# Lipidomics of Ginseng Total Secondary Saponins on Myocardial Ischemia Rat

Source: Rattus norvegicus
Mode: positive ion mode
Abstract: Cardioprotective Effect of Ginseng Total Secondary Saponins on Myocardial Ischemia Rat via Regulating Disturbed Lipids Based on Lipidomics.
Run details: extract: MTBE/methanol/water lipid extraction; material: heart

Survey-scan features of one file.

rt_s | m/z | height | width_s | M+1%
467 | 466.293 | 3.9e4 | 6 | -
468 | 1012.589 | 3.1e4 | 9 | -
469 | 496.340 | 1.5e6 | 5 | 25
469 | 490.293 | 1.4e5 | 9 | 35
469 | 502.314 | 1.4e5 | 7 | -
469 | 473.266 | 6.9e4 | 6 | -
469 | 518.322 | 4.5e4 | 5 | -
472 | 485.287 | 2.3e5 | 7 | -
472 | 546.355 | 1.6e5 | 9 | 27
472 | 571.358 | 4.7e4 | 7 | -
473 | 938.572 | 4.2e4 | 4 | -
475 | 528.308 | 6.3e5 | 5 | 27
475 | 454.293 | 3.2e5 | 5 | 21
475 | 981.594 | 6.0e4 | 4 | -
475 | 964.589 | 5.0e4 | 5 | -
475 | 550.290 | 3.6e4 | 5 | -
475 | 476.275 | 3.6e4 | 4 | -
475 | 504.309 | 3.1e4 | 5 | -
477 | 1038.604 | 3.7e4 | 5 | -
477 | 528.329 | 3.3e5 | 7 | 27
477 | 511.303 | 2.4e5 | 7 | 27
478 | 533.285 | 5.1e4 | 8 | -
480 | 1006.635 | 8.2e4 | 7 | -
480 | 496.316 | 1.8e4 | 5 | -
481 | 991.672 | 1.7e5 | 5 | 56
482 | 496.339 | 2.9e6 | 5 | 25
482 | 518.322 | 2.1e5 | 6 | -
483 | 1017.688 | 1.1e5 | 4 | -
483 | 949.625 | 8.9e4 | 5 | 58
483 | 1023.641 | 4.2e4 | 8 | -
486 | 981.594 | 4.6e4 | 5 | -
486 | 504.309 | 2.5e4 | 5 | -
487 | 522.355 | 2.7e6 | 4 | 23
487 | 454.293 | 9.4e5 | 4 | 23
487 | 975.641 | 1.8e5 | 5 | 52
487 | 907.578 | 1.6e5 | 5 | 57
487 | 544.337 | 9.3e4 | 7 | 27
487 | 476.275 | 6.0e4 | 4 | -
487 | 1032.652 | 3.2e4 | 4 | -
487 | 964.589 | 8.8e4 | 5 | 50
489 | 493.293 | 3.9e4 | 8 | -
490 | 511.303 | 2.2e5 | 8 | 27
490 | 528.329 | 2.0e5 | 8 | -
490 | 533.285 | 3.9e4 | 7 | -
491 | 933.593 | 3.6e4 | 5 | -
492 | 990.604 | 5.5e4 | 5 | 50
494 | 959.610 | 1.6e5 | 5 | 53
494 | 904.567 | 1.1e5 | 5 | 64
494 | 502.290 | 7.6e4 | 7 | -
494 | 529.312 | 5.0e4 | 6 | -
494 | 1007.611 | 3.3e4 | 5 | 66
494 | 454.293 | 2.9e4 | 4 | -
495 | 480.308 | 1.0e6 | 6 | 24
495 | 572.371 | 2.7e5 | 5 | 25
495 | 442.293 | 1.1e5 | 6 | -
495 | 425.266 | 1.0e5 | 6 | 19
495 | 1001.657 | 6.6e4 | 5 | 55
495 | 946.615 | 3.8e4 | 6 | -
495 | 926.549 | 3.3e4 | 5 | -
499 | 544.337 | 1.5e5 | 6 | 27
499 | 1051.672 | 5.2e4 | 5 | 35
499 | 524.362 | 4.2e4 | 5 | -
499 | 522.344 | 4.1e4 | 10 | -
499 | 1043.703 | 2.5e4 | 5 | -
500 | 530.324 | 5.8e5 | 6 | 30
500 | 552.306 | 6.1e4 | 5 | -
500 | 510.356 | 1.0e4 | 4 | -
502 | 482.361 | 6.6e4 | 6 | -
502 | 1059.641 | 3.3e4 | 5 | -
503 | 1009.625 | 1.1e5 | 7 | 52
503 | 548.371 | 5.2e4 | 6 | -
505 | 959.609 | 1.1e5 | 5 | 66
506 | 480.308 | 6.1e5 | 8 | -
506 | 502.290 | 8.3e4 | 7 | 15
506 | 573.374 | 3.3e4 | 6 | -
508 | 827.439 | 3.9e4 | 6 | -
508 | 403.232 | 1.5e5 | 6 | 23
508 | 425.215 | 6.7e4 | 5 | 16
508 | 420.259 | 2.7e4 | 5 | -
508 | 440.313 | 2.6e4 | 5 | -
508 | 458.384 | 2.5e4 | 5 | -
509 | 468.308 | 8.0e4 | 8 | -
509 | 451.282 | 4.1e4 | 6 | -
509 | 473.263 | 2.0e4 | 7 | -
510 | 530.324 | 5.6e5 | 8 | -
510 | 1059.642 | 3.4e4 | 4 | 45
510 | 980.598 | 2.7e4 | 6 | -
510 | 553.309 | 1.7e4 | 5 | -
513 | 510.355 | 1.1e5 | 6 | 26
514 | 646.214 | 1.2e4 | 19 | -
515 | 601.334 | 7.8e4 | 7 | 33
515 | 403.233 | 2.7e4 | 9 | -
516 | 618.361 | 1.1e5 | 7 | -
516 | 623.316 | 4.3e4 | 6 | -
516 | 548.371 | 4.3e4 | 6 | -
516 | 685.234 | 2.3e4 | 35 | -
518 | 518.324 | 3.9e4 | 7 | -
518 | 501.297 | 1.5e4 | 7 | -
519 | 704.265 | 1.1e5 | 35 | 45
519 | 508.376 | 4.4e4 | 7 | -
520 | 644.207 | 1.7e5 | 34 | 41
520 | 814.577 | 2.7e4 | 30 | -
521 | 712.195 | 1.1e5 | 15 | 34
521 | 526.314 | 1.5e5 | 6 | 24
521 | 548.296 | 2.0e4 | 7 | -
521 | 506.324 | 1.7e4 | 8 | -
521 | 411.287 | 1.0e4 | 8 | -
524 | 712.245 | 5.2e4 | 28 | -
524 | 484.400 | 9.5e3 | 12 | -
526 | 440.373 | 2.0e4 | 10 | -
528 | 556.339 | 2.0e4 | 8 | -
530 | 701.493 | 2.0e4 | 34 | 41
533 | 425.215 | 1.8e4 | 18 | -
533 | 815.580 | 1.2e4 | 10 | -
536 | 513.318 | 2.0e4 | 5 | -
536 | 530.345 | 1.2e4 | 4 | -
536 | 526.378 | 1.1e4 | 7 | -
538 | 713.248 | 2.4e4 | 26 | -
538 | 482.324 | 9.5e4 | 7 | -
538 | 679.511 | 2.2e4 | 10 | -
538 | 792.595 | 1.7e4 | 8 | -
539 | 504.306 | 2.1e4 | 6 | -
544 | 614.340 | 1.7e4 | 5 | -
544 | 524.317 | 1.2e4 | 5 | -
545 | 524.400 | 1.9e4 | 5 | -
546 | 546.353 | 3.6e5 | 8 | 31
546 | 1047.735 | 1.5e5 | 6 | 65
546 | 900.629 | 2.7e4 | 7 | -
547 | 524.371 | 3.1e6 | 8 | 27
547 | 1069.717 | 3.3e4 | 5 | -
548 | 1005.688 | 1.9e5 | 5 | 48
551 | 482.324 | 1.5e6 | 5 | 26
551 | 963.641 | 3.6e5 | 5 | 57
551 | 504.306 | 1.5e5 | 5 | 12
551 | 985.623 | 5.2e4 | 5 | -
553 | 934.614 | 1.3e5 | 5 | 57
554 | 956.597 | 3.3e4 | 6 | -
556 | 905.587 | 6.5e4 | 6 | -
557 | 927.569 | 2.5e4 | 5 | -
558 | 470.324 | 2.1e5 | 6 | 21
558 | 453.297 | 1.9e5 | 6 | 24
558 | 475.279 | 6.4e4 | 7 | -
558 | 644.207 | 5.8e4 | 24 | -
558 | 435.287 | 4.7e4 | 6 | -
558 | 550.387 | 4.2e4 | 6 | 47
558 | 532.340 | 1.5e4 | 5 | -
559 | 509.264 | 6.4e4 | 7 | -
560 | 487.282 | 2.5e4 | 4 | -
561 | 558.355 | 2.3e4 | 6 | -
562 | 508.340 | 3.9e4 | 6 | 21
562 | 712.195 | 3.3e4 | 16 | 38
562 | 485.264 | 2.1e4 | 9 | -
562 | 645.211 | 1.9e4 | 18 | -
563 | 712.245 | 1.6e4 | 16 | 53
563 | 705.268 | 1.4e4 | 22 | -
563 | 463.282 | 1.2e4 | 7 | -
564 | 510.392 | 1.2e4 | 6 | -
565 | 486.415 | 1.1e4 | 7 | -
570 | 442.389 | 4.7e4 | 9 | 26
572 | 686.572 | 3.3e4 | 5 | 46
572 | 468.345 | 1.5e4 | 6 | -
573 | 691.527 | 2.3e4 | 4 | -
573 | 403.233 | 1.8e4 | 11 | 26
573 | 809.621 | 1.1e4 | 9 | -
576 | 538.386 | 3.3e4 | 7 | 27
580 | 468.405 | 1.2e4 | 8 | -
581 | 496.340 | 1.4e4 | 9 | -
586 | 738.604 | 4.9e4 | 6 | 39
587 | 461.264 | 4.1e4 | 7 | 19
587 | 743.559 | 2.7e4 | 5 | 46
587 | 439.282 | 2.4e4 | 8 | -
587 | 737.608 | 1.2e4 | 5 | -
588 | 899.538 | 1.1e4 | 5 | -
590 | 591.296 | 2.4e4 | 6 | 44
593 | 602.235 | 1.6e4 | 7 | -
594 | 600.238 | 1.1e4 | 9 | -
600 | 654.331 | 4.0e4 | 5 | 37
600 | 439.133 | 2.4e4 | 7 | -
601 | 552.402 | 1.5e4 | 6 | -
605 | 510.355 | 1.2e4 | 10 | -
612 | 425.214 | 2.2e4 | 40 | -
618 | 470.420 | 1.5e4 | 10 | -
624 | 814.577 | 7.5e4 | 9 | 46
624 | 702.496 | 2.5e4 | 12 | -
624 | 496.436 | 9.7e3 | 6 | -
630 | 733.452 | 1.2e4 | 7 | -
631 | 425.215 | 2.2e4 | 19 | -
634 | 738.387 | 3.6e4 | 6 | 50
634 | 722.413 | 1.3e4 | 4 | -
634 | 404.236 | 1.1e4 | 9 | -
634 | 717.457 | 2.6e5 | 5 | 46
634 | 449.303 | 3.2e4 | 5 | -
634 | 603.269 | 1.0e4 | 8 | -
635 | 467.313 | 1.4e5 | 7 | 21
635 | 489.295 | 1.1e5 | 7 | 20
635 | 484.340 | 6.2e4 | 6 | 20
637 | 490.425 | 1.2e4 | 14 | -
642 | 792.595 | 2.3e4 | 14 | -
642 | 966.547 | 1.1e4 | 9 | -
644 | 679.511 | 4.1e4 | 13 | 35
644 | 510.451 | 1.1e4 | 7 | -
645 | 942.546 | 2.2e5 | 9 | 50
645 | 925.520 | 1.3e5 | 11 | 50
645 | 814.577 | 7.3e4 | 13 | 41
645 | 701.493 | 6.3e4 | 18 | 43
645 | 403.233 | 5.8e4 | 9 | 24
645 | 947.502 | 2.8e4 | 13 | 54
645 | 482.284 | 2.1e4 | 4 | -
645 | 793.599 | 1.4e4 | 7 | -
645 | 927.661 | 1.3e4 | 10 | 50
645 | 696.538 | 1.3e4 | 9 | -
645 | 907.509 | 9.5e3 | 9 | 73
649 | 443.392 | 1.6e4 | 9 | -
649 | 545.402 | 1.6e4 | 7 | -
649 | 559.418 | 1.2e4 | 6 | -
649 | 448.348 | 1.2e4 | 8 | -
651 | 463.318 | 1.1e4 | 8 | -
651 | 442.389 | 5.6e4 | 9 | -
652 | 447.344 | 3.6e4 | 10 | -
658 | 815.491 | 1.2e4 | 9 | -
659 | 524.467 | 2.0e4 | 5 | -
659 | 498.451 | 1.5e4 | 8 | -
659 | 495.405 | 1.3e4 | 8 | -
660 | 819.517 | 2.9e4 | 7 | 42
660 | 477.394 | 1.2e4 | 8 | -
661 | 429.240 | 5.4e4 | 5 | 32
662 | 803.543 | 3.8e5 | 8 | 48
662 | 798.587 | 1.2e5 | 8 | 48
662 | 454.293 | 9.2e4 | 9 | -
662 | 927.536 | 1.7e4 | 8 | -
662 | 436.342 | 1.0e4 | 6 | -
663 | 413.266 | 2.4e5 | 9 | 26
663 | 675.676 | 5.5e4 | 5 | 51
663 | 944.564 | 1.9e4 | 8 | -
663 | 863.483 | 1.5e4 | 7 | -
665 | 880.510 | 2.4e4 | 8 | -
665 | 754.633 | 1.4e4 | 5 | -
666 | 455.296 | 2.3e4 | 9 | -
669 | 913.499 | 1.0e4 | 5 | -
669 | 925.520 | 1.3e5 | 6 | 54
669 | 947.501 | 3.6e4 | 7 | 62
669 | 815.581 | 2.8e4 | 8 | -
669 | 930.525 | 2.7e4 | 6 | -
670 | 942.546 | 2.8e5 | 6 | 50
671 | 793.598 | 1.6e4 | 4 | -
672 | 463.378 | 8.9e4 | 4 | -
672 | 814.577 | 7.6e4 | 7 | -
672 | 403.233 | 5.2e4 | 6 | -
672 | 927.662 | 2.5e4 | 6 | -
672 | 856.510 | 2.2e4 | 6 | 83
672 | 702.496 | 2.2e4 | 6 | -
676 | 835.520 | 5.1e4 | 5 | -
676 | 865.462 | 2.0e4 | 17 | -
677 | 867.505 | 6.9e4 | 19 | -
677 | 441.262 | 2.0e4 | 17 | -
677 | 882.461 | 1.0e4 | 13 | -
679 | 599.503 | 6.6e4 | 18 | -
680 | 882.488 | 2.7e4 | 16 | -
680 | 512.467 | 1.5e4 | 6 | -
680 | 865.498 | 5.6e5 | 18 | 43
680 | 887.480 | 1.1e5 | 17 | 50
680 | 884.549 | 2.3e4 | 6 | 75
681 | 882.525 | 8.6e5 | 18 | 45
681 | 473.318 | 5.3e4 | 4 | -
681 | 600.506 | 2.6e4 | 20 | -
683 | 476.329 | 2.3e4 | 5 | -
686 | 792.595 | 5.5e4 | 28 | 47
687 | 860.543 | 2.5e4 | 5 | -
688 | 679.511 | 7.6e4 | 12 | 33
688 | 403.233 | 3.5e4 | 7 | -
688 | 809.621 | 2.7e4 | 6 | -
688 | 526.483 | 2.0e4 | 9 | -
688 | 696.538 | 1.9e4 | 9 | -
688 | 905.678 | 1.7e4 | 7 | -
688 | 883.491 | 1.5e4 | 20 | -
688 | 442.389 | 1.3e4 | 10 | -
689 | 836.543 | 4.8e4 | 5 | -
689 | 868.509 | 3.2e4 | 11 | -
689 | 908.541 | 2.6e4 | 6 | -
692 | 801.552 | 1.2e5 | 5 | 48
692 | 944.563 | 2.0e4 | 8 | -
695 | 858.525 | 1.6e4 | 7 | -
695 | 810.626 | 1.4e4 | 6 | -
696 | 803.543 | 1.0e4 | 6 | -
699 | 702.495 | 1.9e4 | 9 | -
701 | 828.553 | 5.1e4 | 6 | 56
702 | 675.543 | 3.9e5 | 5 | 37
703 | 878.569 | 5.1e5 | 5 | 59
703 | 867.515 | 2.3e5 | 5 | 69
703 | 884.542 | 1.6e5 | 6 | 61
703 | 702.506 | 2.6e4 | 6 | -
703 | 927.661 | 2.5e4 | 10 | -
703 | 887.481 | 4.4e5 | 4 | 47
703 | 865.498 | 3.9e5 | 5 | 48
703 | 889.497 | 3.1e5 | 4 | 44
703 | 814.577 | 7.9e4 | 10 | 61
703 | 786.507 | 6.9e4 | 4 | -
703 | 701.493 | 5.2e4 | 10 | -
703 | 755.541 | 4.1e4 | 5 | -
703 | 728.522 | 3.4e4 | 7 | -
704 | 778.538 | 5.0e5 | 5 | 47
705 | 701.558 | 1.9e6 | 5 | 39
705 | 723.540 | 9.5e4 | 5 | 50
705 | 800.520 | 5.3e4 | 4 | -
706 | 780.553 | 4.7e5 | 5 | 45
706 | 678.506 | 4.8e4 | 4 | -
707 | 901.496 | 3.4e5 | 4 | 54
707 | 826.534 | 5.0e4 | 7 | -
707 | 793.598 | 2.1e4 | 11 | -
708 | 854.568 | 1.1e6 | 5 | 53
708 | 804.553 | 5.9e5 | 9 | 49
708 | 896.540 | 3.6e5 | 5 | 47
708 | 879.514 | 1.8e5 | 5 | 56
708 | 788.543 | 1.2e5 | 5 | 50
709 | 599.503 | 5.7e4 | 6 | -
712 | 830.568 | 2.4e6 | 6 | 51
712 | 754.537 | 2.8e5 | 5 | 47
712 | 415.284 | 6.9e4 | 5 | -
712 | 679.511 | 6.0e4 | 13 | -
713 | 852.550 | 7.0e4 | 5 | -
713 | 762.506 | 5.0e4 | 7 | 49
714 | 876.559 | 9.0e4 | 5 | 45
714 | 689.558 | 5.8e4 | 6 | 42
716 | 730.538 | 1.8e5 | 6 | 42
717 | 780.553 | 1.2e6 | 5 | 46
717 | 902.575 | 1.1e5 | 5 | 47
717 | 856.585 | 7.3e4 | 5 | -
717 | 792.554 | 5.9e4 | 5 | -
718 | 788.521 | 6.4e5 | 5 | 43
718 | 878.574 | 6.8e4 | 4 | -
719 | 756.553 | 5.4e5 | 7 | 48
720 | 832.585 | 1.7e5 | 7 | 54
720 | 828.551 | 7.7e4 | 5 | 66
722 | 807.604 | 2.4e4 | 5 | -
723 | 782.568 | 3.5e6 | 4 | 47
723 | 764.543 | 1.0e5 | 4 | -
723 | 783.542 | 3.8e4 | 4 | -
724 | 768.553 | 1.5e5 | 4 | -
724 | 804.550 | 6.7e4 | 4 | -
726 | 744.553 | 8.1e4 | 6 | -
728 | 806.568 | 4.7e6 | 7 | 47
728 | 403.284 | 1.3e5 | 5 | 51
729 | 703.574 | 2.4e6 | 7 | 40
730 | 904.590 | 2.8e5 | 6 | 52
730 | 740.521 | 1.6e5 | 5 | 44
731 | 832.584 | 9.5e5 | 4 | 53
731 | 706.537 | 2.5e5 | 4 | 49
731 | 729.590 | 1.8e5 | 4 | -
732 | 766.558 | 6.5e5 | 7 | 40
732 | 749.532 | 1.2e5 | 13 | -
733 | 732.553 | 2.7e5 | 7 | 51
733 | 577.519 | 1.1e5 | 11 | -
734 | 764.521 | 4.2e5 | 5 | 48
735 | 782.568 | 7.9e6 | 5 | 47
737 | 782.703 | 3.2e4 | 4 | -
738 | 790.537 | 2.1e5 | 5 | -
740 | 758.568 | 4.4e6 | 6 | 45
740 | 808.584 | 1.2e6 | 9 | 50
742 | 740.522 | 5.3e5 | 4 | 44
743 | 784.584 | 4.3e6 | 6 | 45
745 | 766.537 | 3.3e5 | 8 | 42
746 | 796.584 | 4.6e5 | 5 | 60
746 | 716.522 | 3.8e5 | 5 | 35
746 | 746.568 | 1.1e5 | 5 | -
748 | 768.589 | 5.9e5 | 5 | 39
749 | 834.599 | 6.2e6 | 6 | 50
749 | 742.538 | 5.1e5 | 5 | 42
749 | 772.584 | 3.9e5 | 5 | 30
749 | 417.300 | 1.9e5 | 4 | 39
750 | 794.605 | 2.2e5 | 4 | 53
751 | 834.513 | 2.7e4 | 4 | -
752 | 734.568 | 3.2e6 | 4 | 42
752 | 731.605 | 7.5e5 | 4 | 42
755 | 760.584 | 2.7e6 | 6 | 45
755 | 836.616 | 5.2e5 | 5 | 47
757 | 810.599 | 7.2e6 | 7 | 51
757 | 405.300 | 2.0e5 | 6 | 46
758 | 792.553 | 7.6e5 | 8 | 42
760 | 811.670 | 5.3e4 | 6 | -
762 | 786.599 | 9.0e6 | 5 | 47
765 | 634.540 | 5.3e5 | 5 | 61
765 | 836.616 | 2.8e5 | 5 | 45
765 | 748.584 | 8.2e4 | 5 | -
766 | 768.553 | 1.2e6 | 6 | 50
766 | 812.616 | 6.7e5 | 7 | 47
766 | 718.513 | 5.4e4 | 5 | -
767 | 824.615 | 2.7e5 | 5 | 47
768 | 718.537 | 2.0e6 | 9 | 42
768 | 720.589 | 1.8e5 | 8 | -
769 | 774.599 | 2.1e5 | 6 | 33
770 | 838.631 | 1.0e6 | 4 | 49
770 | 746.605 | 6.2e5 | 4 | 38
770 | 796.621 | 1.3e5 | 10 | -
771 | 744.553 | 1.0e6 | 5 | 45
771 | 800.615 | 2.8e5 | 5 | 51
772 | 794.569 | 1.7e5 | 4 | 61
772 | 770.570 | 7.5e4 | 5 | -
773 | 782.569 | 9.6e4 | 8 | -
774 | 762.600 | 1.5e6 | 4 | 42
774 | 796.583 | 3.1e5 | 5 | 50
